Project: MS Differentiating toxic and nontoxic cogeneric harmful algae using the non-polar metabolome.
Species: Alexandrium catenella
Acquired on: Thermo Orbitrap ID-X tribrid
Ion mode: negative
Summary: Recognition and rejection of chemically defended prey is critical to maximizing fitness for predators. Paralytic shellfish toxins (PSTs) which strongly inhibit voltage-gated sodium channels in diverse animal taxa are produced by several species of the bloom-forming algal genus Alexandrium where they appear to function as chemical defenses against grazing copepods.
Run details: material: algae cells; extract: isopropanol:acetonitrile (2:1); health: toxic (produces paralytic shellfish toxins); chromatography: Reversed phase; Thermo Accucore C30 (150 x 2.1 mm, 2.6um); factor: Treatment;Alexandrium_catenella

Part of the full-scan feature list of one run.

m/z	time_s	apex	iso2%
383.014	568	7.0e4	-
386.989	568	7.0e4	-
397.010	570	8.5e4	-
197.963	570	7.8e4	-
401.005	570	7.6e4	-
218.989	570	9.8e4	-
351.008	571	7.2e4	-
363.024	572	8.9e4	-
257.052	573	1.8e5	-
368.999	576	1.1e5	-
350.988	576	1.0e5	-
611.033	576	8.3e4	-
433.012	576	8.0e4	-
351.008	577	7.3e4	-
551.037	577	1.5e5	-
338.988	577	7.2e4	-
401.005	578	7.6e4	-
551.037	579	1.3e5	-
431.012	579	9.3e4	-
581.022	579	8.5e4	-
467.014	579	8.9e4	-
593.042	579	7.7e4	-
319.002	579	7.4e4	-
368.999	580	1.2e5	-
501.000	580	7.4e4	-
593.082	581	1.5e5	-
665.042	582	8.5e4	-
701.023	582	8.3e4	-
473.020	582	8.0e4	-
351.008	583	8.5e4	-
733.029	583	8.5e4	-
675.046	583	7.4e4	-
559.020	583	7.4e4	-
637.010	583	7.0e4	-
711.027	585	7.6e4	-
529.011	590	7.6e4	-
725.043	592	7.5e4	-
356.998	592	7.3e4	-
643.039	595	9.2e4	-
683.032	597	7.7e4	-
697.048	598	7.3e4	-
663.026	602	7.0e4	-
336.992	603	7.2e4	-
351.008	604	7.3e4	-
401.005	607	7.9e4	-
173.435	607	7.3e4	-
262.995	607	7.2e4	-
430.996	609	7.2e4	-
339.008	611	7.1e4	-
673.030	616	7.1e4	-
629.043	617	8.7e4	-
609.557	619	7.2e4	-
432.865	623	7.0e4	-
661.068	637	7.7e4	-
351.008	638	7.1e4	-
308.916	638	7.1e4	-
568.839	640	1.2e5	-
638.824	641	8.5e4	-
173.435	641	7.3e4	-
657.075	643	8.8e4	-
374.906	644	2.0e5	-
200.998	645	7.4e4	-
623.113	649	9.6e4	-
173.435	649	7.4e4	-
580.865	652	1.3e5	-
637.129	655	7.5e4	-
595.082	657	8.0e4	-
173.435	657	8.5e4	-
1666.961	657	7.6e4	-
578.868	662	3.7e5	-
774.799	662	1.0e5	-
716.841	665	1.1e5	-
643.059	666	8.3e4	-
238.932	668	9.6e4	-
218.989	668	9.3e4	-
647.052	668	8.2e4	-
597.079	668	7.3e4	-
510.882	672	3.3e5	-
173.436	672	7.2e4	-
704.815	673	1.6e5	-
442.894	673	2.8e5	-
842.787	674	7.1e4	-
784.828	675	9.9e4	-
238.995	676	7.3e4	-
714.844	676	3.5e5	-
976.765	677	7.0e4	-
646.856	679	3.4e5	-
648.853	682	1.3e5	-
173.435	682	7.9e4	-
570.836	683	7.3e4	-
631.040	684	9.0e4	-
852.816	685	1.0e5	-
512.879	686	1.4e5	-
772.802	686	1.3e5	-
636.827	686	1.3e5	-
500.853	687	1.1e5	-
706.812	687	9.3e4	-
575.136	690	7.0e4	-
908.777	692	9.1e4	-
609.098	692	9.2e4	-
645.056	693	9.1e4	-
659.071	693	9.5e4	-
840.790	694	1.2e5	-
611.095	694	8.9e4	-
625.110	695	9.2e4	-
444.891	696	1.1e5	-
581.526	696	7.5e4	-
639.126	696	7.5e4	-
673.087	697	7.4e4	-
306.919	698	1.7e5	-
850.819	701	2.4e5	-
782.831	702	2.9e5	-
918.806	702	1.9e5	-
855.833	702	1.1e5	-
685.864	702	1.0e5	-
1122.769	702	7.3e4	-
1054.781	702	9.5e4	-
351.008	702	8.8e4	-
451.039	702	8.3e4	-
986.794	703	1.3e5	-
957.815	703	1.0e5	-
821.839	703	1.3e5	-
787.846	703	1.2e5	-
250.995	703	1.1e5	-
242.987	703	1.1e5	-
218.989	703	1.1e5	-
551.034	703	9.0e4	-
415.021	703	7.9e4	-
269.002	703	7.6e4	-
262.995	703	7.3e4	-
401.005	703	7.2e4	-
451.002	703	7.1e4	-
844.595	704	2.2e5	-
437.023	704	1.6e5	-
811.464	704	1.5e5	-
455.014	704	1.3e5	-
505.011	704	1.3e5	-
487.020	704	1.3e5	-
387.026	704	1.2e5	-
259.002	704	1.2e5	-
473.005	704	1.2e5	-
308.998	704	1.1e5	-
358.994	704	1.1e5	-
975.533	704	1.1e5	-
519.027	704	1.0e5	-
537.018	704	1.0e5	-
619.019	704	9.7e4	-
581.022	704	9.1e4	-
889.827	704	8.8e4	-
368.998	704	8.7e4	-
348.992	704	8.5e4	-
533.043	704	8.1e4	-
895.343	704	7.3e4	-
527.016	704	7.2e4	-
284.997	704	7.2e4	-
333.017	704	7.2e4	-
758.866	705	2.5e5	-
1132.798	705	2.2e5	-
894.841	705	2.1e5	-
373.010	705	1.9e5	-
291.008	705	1.5e5	-
341.004	705	1.5e5	-
423.007	705	1.4e5	-
323.013	705	1.3e5	-
622.891	705	1.3e5	-
753.852	705	1.1e5	-
469.030	705	1.1e5	-
332.998	705	1.0e5	-
501.036	705	9.8e4	-
569.022	705	9.7e4	-
241.011	705	9.2e4	-
173.435	705	8.8e4	-
827.356	705	8.7e4	-
383.014	705	8.4e4	-
419.032	705	8.4e4	-
209.004	705	8.1e4	-
759.368	705	7.7e4	-
497.025	705	7.7e4	-
447.007	705	7.3e4	-
1093.790	705	7.3e4	-
1064.810	705	3.2e5	-
690.879	705	2.0e5	-
1200.786	705	1.9e5	-
962.829	705	1.9e5	-
405.017	705	1.5e5	-
345.104	705	1.4e5	-
192.989	705	1.4e5	-
1098.804	705	1.4e5	-
226.995	705	1.2e5	-
1030.817	705	1.2e5	-
808.834	705	9.1e4	-
929.337	705	8.7e4	-
1234.779	705	8.5e4	-
305.023	705	8.2e4	-
876.822	705	7.8e4	-
691.380	705	7.8e4	-
233.005	705	7.1e4	-
1865.945	705	7.1e4	-
1268.773	706	1.4e5	-
1166.792	706	1.3e5	-
